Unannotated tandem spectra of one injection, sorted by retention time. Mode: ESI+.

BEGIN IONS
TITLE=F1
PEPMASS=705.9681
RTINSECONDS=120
644.007 100
602.022 13
622.032 10
645.004 9
445.377 7
211.986 7
485.546 7
646.014 7
253.277 6
375.043 6
474.941 6
389.158 6
670.696 6
238.229 6
292.179 6
422.329 6
98.030 5
465.276 5
207.096 5
320.143 5
579.484 5
235.009 5
END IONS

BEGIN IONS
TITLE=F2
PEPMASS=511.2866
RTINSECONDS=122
511.290 100
389.993 15
231.030 10
242.089 10
257.011 10
232.926 9
416.126 9
152.069 9
225.067 9
235.130 9
437.973 9
287.128 8
98.025 8
444.900 8
316.089 7
437.213 7
509.725 7
376.816 7
406.979 7
414.939 7
425.892 7
350.181 7
END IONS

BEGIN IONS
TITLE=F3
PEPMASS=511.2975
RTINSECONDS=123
511.294 100
112.111 16
129.139 14
464.835 12
393.251 10
116.127 10
338.139 10
281.085 9
462.145 9
393.165 9
437.208 9
165.134 8
457.881 8
408.665 8
403.985 8
428.445 8
462.209 8
123.079 8
166.081 8
220.949 8
269.062 8
494.273 8
END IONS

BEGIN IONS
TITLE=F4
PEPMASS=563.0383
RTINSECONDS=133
293.011 100
266.036 29
295.014 22
294.020 17
311.019 16
397.043 15
291.142 14
426.123 11
402.119 11
518.052 11
560.980 10
286.039 10
196.005 9
272.032 9
356.050 9
418.013 9
271.019 9
310.952 9
193.061 9
358.095 9
394.272 9
386.113 8
END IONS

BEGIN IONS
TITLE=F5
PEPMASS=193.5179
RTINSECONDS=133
146.060 100
147.061 20
135.043 16
174.054 10
118.065 9
132.043 7
128.045 7
108.045 4
172.986 3
146.034 3
135.025 3
170.986 3
180.077 3
121.060 3
141.976 3
127.853 2
105.068 2
148.061 2
END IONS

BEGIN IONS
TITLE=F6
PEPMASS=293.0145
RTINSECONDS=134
293.017 100
176.957 7
150.100 7
133.098 7
150.080 7
112.988 6
275.132 6
230.108 6
121.103 6
237.148 6
279.032 6
291.102 6
137.097 6
271.017 6
238.149 5
241.035 5
200.132 5
255.089 5
289.009 5
132.982 5
174.021 5
263.030 5
END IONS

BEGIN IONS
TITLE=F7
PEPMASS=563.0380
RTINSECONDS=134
293.013 100
294.018 15
311.029 13
295.007 11
156.011 6
273.033 5
490.077 5
561.331 4
291.046 4
352.869 4
291.159 4
504.509 4
271.032 4
368.450 4
465.501 4
503.494 4
292.171 3
346.993 3
483.079 3
208.040 3
282.018 3
487.006 3
END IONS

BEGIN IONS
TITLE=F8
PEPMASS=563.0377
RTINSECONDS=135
293.016 100
294.018 24
363.012 10
311.017 10
271.029 9
295.008 8
295.112 4
522.941 4
388.218 4
501.098 4
502.966 4
358.045 4
381.105 4
540.504 4
259.048 4
347.011 4
531.230 3
92.050 3
205.241 3
292.126 3
155.984 3
355.044 3
END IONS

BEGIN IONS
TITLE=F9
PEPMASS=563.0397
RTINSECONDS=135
293.012 100
294.019 21
295.002 13
487.967 12
288.204 10
449.967 10
383.046 10
462.197 10
506.473 10
174.057 10
438.081 10
310.070 10
271.032 9
414.653 9
271.943 9
292.968 9
515.161 9
84.043 9
484.957 9
491.987 9
216.096 8
308.983 8
END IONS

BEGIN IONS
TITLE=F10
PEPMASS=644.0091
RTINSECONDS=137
644.011 100
641.005 17
602.018 6
641.505 4
518.008 4
640.949 3
324.930 3
603.035 3
396.961 3
376.913 3
231.134 2
421.001 2
357.668 2
641.263 2
426.012 2
457.992 2
595.966 2
642.339 2
542.011 2
271.038 2
622.025 2
634.336 2
END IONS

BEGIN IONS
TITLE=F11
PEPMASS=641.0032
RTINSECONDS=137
640.999 100
602.019 79
288.030 21
571.505 21
427.002 20
542.000 19
606.959 19
101.069 18
331.078 18
400.154 18
495.994 18
272.007 17
490.043 17
579.463 17
125.991 17
331.053 17
565.970 17
140.054 16
391.966 16
122.004 15
230.040 15
242.148 15
END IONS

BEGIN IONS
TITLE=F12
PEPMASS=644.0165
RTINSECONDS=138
644.012 100
641.004 14
641.522 11
602.040 9
384.985 8
251.007 7
582.027 6
603.015 5
316.943 5
597.979 5
642.007 5
603.920 4
531.649 4
586.936 4
267.943 4
601.878 4
392.160 3
474.039 3
483.080 3
540.555 3
270.944 3
330.176 3
END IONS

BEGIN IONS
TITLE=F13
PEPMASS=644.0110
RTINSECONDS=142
644.013 100
641.010 17
602.023 17
495.302 9
622.036 8
625.304 7
641.485 7
518.015 6
267.135 5
83.018 5
542.001 5
228.904 5
344.340 4
303.090 4
582.001 4
480.580 4
405.054 4
412.183 4
479.276 4
371.868 4
594.677 4
641.520 4
END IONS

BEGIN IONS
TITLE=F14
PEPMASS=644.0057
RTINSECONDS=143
644.009 100
641.000 22
602.016 11
641.504 8
495.290 6
538.006 3
568.171 3
126.051 3
427.122 3
480.751 3
288.817 3
560.077 3
603.039 3
497.219 2
501.196 2
640.907 2
402.912 2
506.329 2
253.087 2
508.242 2
182.949 2
399.171 2
END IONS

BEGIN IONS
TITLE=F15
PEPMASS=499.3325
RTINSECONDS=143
496.300 100
497.301 35
467.275 19
499.328 11
226.096 9
225.092 7
155.120 6
422.215 5
213.091 5
206.116 4
129.140 4
479.281 3
112.113 3
468.271 3
156.120 3
131.048 3
100.077 3
480.284 3
453.256 2
350.170 2
367.200 2
454.245 2
END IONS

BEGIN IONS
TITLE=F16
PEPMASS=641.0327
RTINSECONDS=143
582.025 100
602.023 83
323.137 70
309.147 53
371.958 53
329.070 48
158.995 45
476.000 45
476.968 45
195.110 42
249.042 42
460.965 42
496.294 39
563.297 39
157.059 38
289.983 38
455.947 38
434.988 36
453.864 36
559.493 36
182.972 35
248.923 35
END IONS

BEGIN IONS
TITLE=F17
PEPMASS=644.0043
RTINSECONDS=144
644.014 100
641.000 35
641.504 11
603.049 8
602.026 7
281.065 7
497.159 6
337.122 6
473.990 6
495.300 6
294.957 6
638.635 6
637.982 5
335.982 5
460.923 5
480.084 5
152.041 5
520.736 5
582.035 5
603.019 5
225.967 4
283.046 4
END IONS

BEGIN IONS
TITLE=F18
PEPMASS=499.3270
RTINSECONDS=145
496.298 100
497.310 36
467.276 14
479.271 11
453.258 8
129.140 7
225.090 7
156.116 6
422.220 5
496.175 5
253.084 5
274.118 5
226.090 4
152.069 4
227.059 4
323.958 4
155.121 4
212.073 4
351.187 4
187.012 4
468.280 4
495.296 3
END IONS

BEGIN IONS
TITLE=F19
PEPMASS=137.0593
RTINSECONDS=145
137.059 100
122.038 11
END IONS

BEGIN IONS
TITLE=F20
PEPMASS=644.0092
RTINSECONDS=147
644.011 100
641.006 11
602.024 5
622.030 3
324.051 2
532.646 2
278.125 2
609.684 2
351.012 2
310.996 2
559.936 2
562.479 2
642.250 2
437.531 2
431.054 2
566.184 2
642.010 2
641.500 2
513.074 1
599.343 1
334.980 1
529.094 1
END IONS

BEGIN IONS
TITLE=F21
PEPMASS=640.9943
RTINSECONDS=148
641.003 100
602.021 56
402.748 19
394.970 17
478.074 16
312.092 14
411.089 14
347.013 13
518.001 13
329.052 13
280.064 12
457.985 12
491.595 12
348.913 12
429.498 12
616.790 12
170.972 12
254.919 12
279.982 12
446.236 11
537.321 11
593.963 11
END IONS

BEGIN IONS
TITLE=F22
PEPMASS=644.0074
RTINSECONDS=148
644.010 100
641.010 16
641.502 13
602.030 11
603.026 11
168.038 6
451.011 5
362.014 5
214.057 4
498.920 4
403.844 4
296.932 4
231.057 3
515.536 3
542.006 3
604.024 3
293.092 3
297.163 3
522.188 3
594.951 3
181.944 3
351.994 3
END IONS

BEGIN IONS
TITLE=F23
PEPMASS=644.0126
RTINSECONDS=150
644.012 100
602.020 14
641.002 14
451.893 7
436.186 6
547.420 5
367.987 5
601.927 5
641.452 5
328.952 5
642.376 5
637.976 5
389.902 5
461.970 5
627.855 4
239.122 4
503.359 4
516.887 4
603.023 4
212.913 4
585.548 4
213.120 4
END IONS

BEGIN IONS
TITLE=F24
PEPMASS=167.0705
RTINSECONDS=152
167.072 100
84.958 57
143.995 42
125.988 23
162.009 21
163.002 9
93.071 9
124.077 9
150.076 7
123.040 7
151.093 7
138.990 7
140.971 6
102.974 6
105.044 5
122.037 5
END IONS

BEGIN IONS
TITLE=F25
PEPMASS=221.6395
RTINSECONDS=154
107.049 100
206.117 58
207.122 11
121.065 8
108.050 6
100.075 4
195.984 3
149.061 3
189.130 3
213.122 3
139.025 2
171.122 2
119.059 2
139.923 2
95.048 2
149.078 2
END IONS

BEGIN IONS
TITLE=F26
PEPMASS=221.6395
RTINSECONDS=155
107.048 100
206.118 42
108.051 13
149.061 5
207.118 5
188.176 3
121.065 3
204.002 2
END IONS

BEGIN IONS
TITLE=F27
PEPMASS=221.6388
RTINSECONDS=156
107.048 100
206.120 53
121.065 15
108.053 12
100.078 3
105.045 3
220.131 3
122.073 3
207.125 3
168.042 2
END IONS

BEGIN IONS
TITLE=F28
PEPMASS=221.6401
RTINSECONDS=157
107.049 100
206.117 30
207.120 6
108.052 5
121.067 4
76.979 2
188.183 2
179.114 2
145.003 2
END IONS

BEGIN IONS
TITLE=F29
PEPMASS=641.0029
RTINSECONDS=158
641.005 100
602.024 74
212.914 17
562.012 17
420.091 15
515.110 15
310.004 14
455.460 14
603.030 13
352.168 13
325.116 12
501.944 11
595.957 11
617.977 11
175.087 11
488.028 11
558.388 11
572.204 11
605.154 11
186.956 10
405.112 10
458.815 10
END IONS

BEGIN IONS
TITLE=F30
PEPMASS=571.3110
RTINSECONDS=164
569.314 100
571.313 84
181.046 31
206.119 25
294.218 20
442.273 14
295.228 14
205.127 13
401.150 13
429.740 12
162.055 11
423.274 11
569.262 10
540.969 10
486.367 10
264.079 9
275.982 9
112.970 8
168.042 8
250.949 8
342.192 8
405.253 8
END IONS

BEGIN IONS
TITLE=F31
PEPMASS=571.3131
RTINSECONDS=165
571.313 100
569.313 63
206.117 63
442.270 20
276.203 19
181.048 18
342.208 14
184.106 12
406.260 11
569.231 9
120.080 6
179.073 6
423.263 6
361.150 6
443.231 6
517.876 6
182.120 6
510.192 6
324.048 6
338.117 6
388.261 6
489.681 6
END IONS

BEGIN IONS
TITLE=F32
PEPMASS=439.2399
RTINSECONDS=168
204.104 100
292.201 82
439.239 77
119.048 69
275.173 64
147.047 48
148.046 39
293.200 33
368.019 33
378.130 29
437.675 27
274.187 27
221.073 25
276.178 25
422.154 25
159.027 23
436.987 23
170.945 22
437.221 22
224.959 21
323.102 21
349.134 20
END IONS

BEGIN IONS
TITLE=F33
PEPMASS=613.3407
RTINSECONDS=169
613.334 100
181.053 16
479.740 15
354.345 13
486.896 12
567.299 12
611.103 11
313.982 11
222.038 11
480.189 11
507.078 11
145.047 10
213.132 10
343.025 10
497.561 10
558.560 10
506.751 10
526.969 10
569.308 10
154.044 9
285.151 9
425.941 9
END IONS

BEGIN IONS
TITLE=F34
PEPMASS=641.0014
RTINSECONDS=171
641.004 100
602.021 54
207.065 30
417.212 28
518.006 28
243.003 25
172.086 23
560.463 21
515.232 21
218.090 20
398.980 20
455.999 20
453.156 19
427.503 19
537.911 19
185.050 18
551.916 18
175.035 18
310.179 17
512.600 17
546.256 17
603.560 17
END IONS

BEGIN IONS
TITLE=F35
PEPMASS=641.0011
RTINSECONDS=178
641.008 100
582.032 30
622.033 29
586.278 28
528.191 27
455.988 26
602.015 25
254.919 24
188.940 23
469.043 23
425.285 22
393.977 22
270.950 21
402.843 20
314.081 19
520.952 18
525.721 18
86.100 16
247.918 16
325.161 16
478.004 16
208.068 16
END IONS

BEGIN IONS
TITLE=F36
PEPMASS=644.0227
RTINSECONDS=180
640.994 100
602.013 47
567.100 28
603.021 27
177.055 23
582.023 23
415.938 22
538.018 22
440.955 21
530.973 21
383.055 20
445.252 20
485.977 20
574.940 19
577.400 19
327.988 19
336.942 19
549.400 19
141.069 18
343.966 18
400.050 18
517.999 18
END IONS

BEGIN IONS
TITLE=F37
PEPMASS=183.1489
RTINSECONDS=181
156.138 100
183.147 59
97.970 14
161.104 13
113.962 11
159.971 11
101.952 8
132.959 6
160.969 6
138.926 5
115.978 5
138.962 5
85.067 4
155.829 4
157.143 4
95.014 4
118.966 4
END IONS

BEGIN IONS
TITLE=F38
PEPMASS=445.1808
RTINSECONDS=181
445.186 100
338.227 15
303.183 13
440.015 13
313.968 11
434.168 10
181.095 9
216.104 9
285.157 9
98.969 9
140.076 9
426.499 8
86.094 8
141.065 8
327.245 8
395.802 8
189.093 8
262.120 8
279.171 8
305.152 8
407.913 8
443.347 8
END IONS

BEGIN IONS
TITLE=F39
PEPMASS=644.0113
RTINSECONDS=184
644.008 100
181.049 22
641.008 9
602.024 8
149.061 4
641.483 4
539.725 3
603.121 3
458.133 3
582.013 3
209.132 3
591.791 3
405.087 3
575.546 3
640.203 3
185.105 2
443.464 2
330.034 2
366.800 2
640.143 2
267.106 2
482.867 2
END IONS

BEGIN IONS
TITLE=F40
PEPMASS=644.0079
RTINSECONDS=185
644.008 100
181.052 21
641.008 12
209.079 10
641.506 7
622.029 4
602.019 4
517.977 3
500.547 3
639.958 3
596.966 3
194.043 2
307.953 2
308.025 2
340.137 2
603.030 2
180.981 2
371.212 2
522.221 2
553.232 2
149.062 2
422.405 2
END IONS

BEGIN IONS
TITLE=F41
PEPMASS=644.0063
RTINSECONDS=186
644.009 100
641.004 12
181.047 7
602.027 7
641.509 6
622.029 3
167.044 3
603.005 2
592.929 2
379.092 2
251.086 2
526.981 2
367.984 2
406.086 2
140.065 1
603.758 1
209.079 1
369.980 1
512.197 1
631.003 1
227.070 1
503.574 1
END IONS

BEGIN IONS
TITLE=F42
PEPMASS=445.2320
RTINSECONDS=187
445.229 100
250.143 91
267.171 64
137.063 60
179.070 9
312.036 9
443.063 9
149.949 8
251.153 8
94.041 7
268.177 7
375.051 7
278.116 7
249.080 7
159.119 7
435.743 7
95.047 6
137.036 6
413.671 6
195.016 6
298.006 6
411.465 6
END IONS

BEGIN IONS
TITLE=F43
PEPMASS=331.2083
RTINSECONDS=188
331.208 100
149.061 39
329.196 31
236.917 7
157.125 6
271.233 6
279.995 6
123.042 6
275.083 6
317.895 6
145.053 5
263.013 5
264.957 5
165.068 5
271.052 5
107.085 5
243.944 5
278.090 5
256.119 5
269.868 5
196.054 5
272.083 5
END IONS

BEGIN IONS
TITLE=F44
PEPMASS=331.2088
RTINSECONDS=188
331.210 100
149.059 18
329.190 15
249.053 4
150.063 4
243.076 3
270.987 3
177.034 3
257.089 3
151.095 3
253.295 3
325.191 3
256.933 3
231.092 3
239.234 3
161.022 2
237.020 2
151.037 2
168.033 2
247.238 2
255.048 2
260.999 2
END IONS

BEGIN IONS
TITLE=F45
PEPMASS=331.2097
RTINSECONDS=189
331.208 100
149.061 14
329.194 10
309.031 3
151.100 3
279.985 2
307.140 2
80.059 2
287.015 2
204.249 2
195.007 2
200.989 2
201.033 2
257.929 2
230.165 2
231.936 2
311.057 2
258.045 2
123.092 2
309.165 2
329.152 2
184.001 2
END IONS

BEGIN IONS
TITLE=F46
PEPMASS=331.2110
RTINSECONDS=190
331.209 100
149.062 12
329.188 8
269.161 4
253.990 3
151.043 3
252.139 2
283.931 2
180.137 2
247.080 2
273.170 2
141.019 2
294.163 2
131.003 2
308.920 2
323.116 2
323.281 2
245.019 2
315.127 2
182.062 2
256.097 2
253.100 2
END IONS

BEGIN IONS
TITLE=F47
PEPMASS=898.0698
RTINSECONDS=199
277.045 100
278.051 28
644.017 19
484.855 7
851.544 7
583.060 6
276.972 5
180.101 5
163.063 5
346.968 5
758.876 5
573.957 5
668.632 5
734.474 5
274.013 4
547.582 4
721.206 4
763.292 4
871.159 4
168.064 4
577.595 4
316.046 4
END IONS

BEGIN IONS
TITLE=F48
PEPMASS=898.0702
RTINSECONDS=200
277.047 100
644.008 27
659.610 12
722.562 11
699.417 10
670.000 10
278.050 9
459.385 9
747.743 9
789.286 9
843.592 9
357.870 8
500.927 8
813.094 8
146.056 8
536.582 8
453.144 8
639.926 8
698.105 8
774.939 8
295.054 7
510.125 7
END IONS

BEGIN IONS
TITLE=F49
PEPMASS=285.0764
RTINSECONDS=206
285.079 100
270.055 12
271.064 5
225.053 5
91.117 4
174.001 4
209.033 4
229.081 4
157.099 4
283.281 4
205.081 4
278.997 4
163.046 3
131.049 3
139.076 3
178.895 3
198.066 3
243.067 3
281.082 3
133.059 3
223.244 3
149.121 3
END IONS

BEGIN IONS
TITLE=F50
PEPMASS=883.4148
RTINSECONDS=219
323.094 100
883.406 74
439.186 45
617.249 34
422.158 34
201.054 31
589.249 20
315.131 14
298.119 13
395.836 13
619.271 13
343.076 12
730.386 11
440.210 10
354.412 10
847.926 10
858.204 10
373.931 10
508.133 10
646.516 10
713.969 10
447.920 10
END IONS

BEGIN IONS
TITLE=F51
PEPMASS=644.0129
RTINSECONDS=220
644.011 100
641.012 11
177.051 5
295.829 5
539.998 5
218.929 4
381.131 4
518.149 4
602.020 4
217.052 4
521.564 4
145.026 4
215.021 4
375.969 4
441.088 4
153.051 4
202.016 4
201.025 3
597.492 3
605.096 3
287.148 3
540.154 3
END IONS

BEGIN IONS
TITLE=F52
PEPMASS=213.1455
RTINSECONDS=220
213.145 100
162.008 14
143.995 14
167.957 9
177.115 8
185.033 6
201.011 6
89.057 5
136.075 5
84.962 5
184.993 5
172.085 4
169.123 4
197.971 4
125.023 4
171.995 4
END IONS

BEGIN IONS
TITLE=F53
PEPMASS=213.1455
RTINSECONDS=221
213.146 100
143.998 16
84.960 13
201.100 10
180.094 9
123.119 8
194.091 8
116.910 7
170.982 7
155.086 6
172.956 6
142.161 6
194.946 5
198.026 5
125.986 5
189.006 5
167.142 4
195.088 4
113.964 4
END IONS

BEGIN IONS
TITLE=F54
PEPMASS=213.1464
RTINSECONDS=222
213.144 100
84.957 13
83.022 11
167.069 8
181.046 8
149.942 7
198.075 7
175.020 7
168.950 7
185.093 7
140.000 6
141.093 6
88.948 5
125.984 5
140.100 5
131.929 5
172.975 5
139.007 5
172.943 5
166.004 5
168.998 4
END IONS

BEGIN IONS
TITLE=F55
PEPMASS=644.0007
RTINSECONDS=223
602.024 100
641.003 81
269.129 35
416.842 34
622.030 28
434.165 27
518.216 27
610.898 27
173.100 25
583.047 25
336.098 24
479.991 24
627.004 24
623.036 23
513.558 22
216.995 21
630.282 21
357.085 21
532.781 21
640.844 21
379.167 19
574.979 19
END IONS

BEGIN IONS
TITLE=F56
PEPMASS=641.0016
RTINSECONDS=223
641.006 100
602.025 90
561.999 53
254.937 49
502.117 49
238.133 42
461.253 42
257.030 38
573.769 36
125.089 35
633.727 35
639.365 35
352.177 34
408.894 33
522.242 33
208.968 32
439.179 32
177.104 31
268.882 31
140.014 30
291.008 30
294.167 29
END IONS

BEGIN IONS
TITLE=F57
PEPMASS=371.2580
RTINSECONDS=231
353.251 100
349.000 57
297.989 44
348.013 39
335.233 36
326.006 33
326.731 32
339.001 32
247.938 31
358.018 31
120.979 31
147.116 30
354.241 29
360.004 29
271.166 28
246.916 24
182.127 24
349.999 24
277.011 23
297.181 23
330.991 23
348.425 23
END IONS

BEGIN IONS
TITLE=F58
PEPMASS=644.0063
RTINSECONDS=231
644.007 100
641.000 21
414.950 12
367.141 11
260.977 10
602.026 10
234.080 9
443.015 9
168.081 9
552.349 9
455.157 8
138.135 8
601.992 8
642.260 8
207.059 8
488.053 7
575.501 7
344.845 7
467.164 7
525.820 7
527.057 7
386.396 7
END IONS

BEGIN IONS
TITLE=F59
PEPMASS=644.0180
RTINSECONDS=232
644.011 100
641.010 12
602.028 10
337.118 8
458.096 8
347.162 8
169.004 7
246.917 7
531.052 7
480.208 6
569.922 6
641.453 6
188.106 6
433.191 6
311.937 6
363.055 6
287.683 6
509.974 6
636.710 6
495.011 5
570.952 5
188.149 5
END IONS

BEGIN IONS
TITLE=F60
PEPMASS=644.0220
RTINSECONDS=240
640.996 100
450.505 67
602.016 63
328.160 51
335.074 49
464.683 46
217.114 42
415.334 40
193.023 38
332.127 37
480.055 37
483.327 37
632.126 36
134.093 35
343.168 35
642.018 35
517.388 33
263.106 32
420.657 32
440.942 32
580.180 32
335.922 30
END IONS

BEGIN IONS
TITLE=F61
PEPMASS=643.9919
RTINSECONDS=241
641.017 100
622.062 70
168.995 61
413.105 53
602.014 51
442.862 50
609.315 50
170.049 48
249.095 45
303.177 45
406.914 45
224.938 44
282.009 42
377.990 42
535.213 42
549.394 42
554.097 42
585.426 42
640.923 42
435.006 41
481.245 39
548.641 39
END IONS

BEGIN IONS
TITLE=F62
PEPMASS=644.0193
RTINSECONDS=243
644.014 100
640.999 14
602.024 11
642.014 5
305.990 5
263.127 4
641.324 4
426.041 4
565.294 4
555.481 4
146.095 3
168.985 3
520.008 3
296.949 3
603.021 3
614.245 3
597.069 3
630.225 3
215.157 3
554.001 3
201.941 3
244.920 3
END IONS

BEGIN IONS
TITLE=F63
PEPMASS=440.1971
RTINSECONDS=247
177.055 100
145.030 13
178.055 12
293.078 9
123.044 9
179.063 8
197.142 8
291.123 8
408.900 8
323.088 8
317.214 8
126.023 7
233.064 7
251.072 7
396.280 7
140.062 7
247.896 7
345.106 7
265.983 7
350.997 7
403.334 7
435.508 7
END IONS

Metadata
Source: Homo sapiens
MS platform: impact
Study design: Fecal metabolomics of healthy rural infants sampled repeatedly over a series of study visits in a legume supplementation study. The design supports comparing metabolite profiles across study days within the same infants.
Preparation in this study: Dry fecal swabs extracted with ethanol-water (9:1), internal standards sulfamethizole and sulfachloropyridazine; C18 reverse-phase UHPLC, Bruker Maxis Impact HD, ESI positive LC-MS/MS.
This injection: time: day 18; clinical group: healthy; material: feces; extract: ethanol-water (9:1); method: C18 reverse phase, ESI positive, Maxis Impact HD
Data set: Malawi Legume Study
Keywords: Stool, metabolomics
Repository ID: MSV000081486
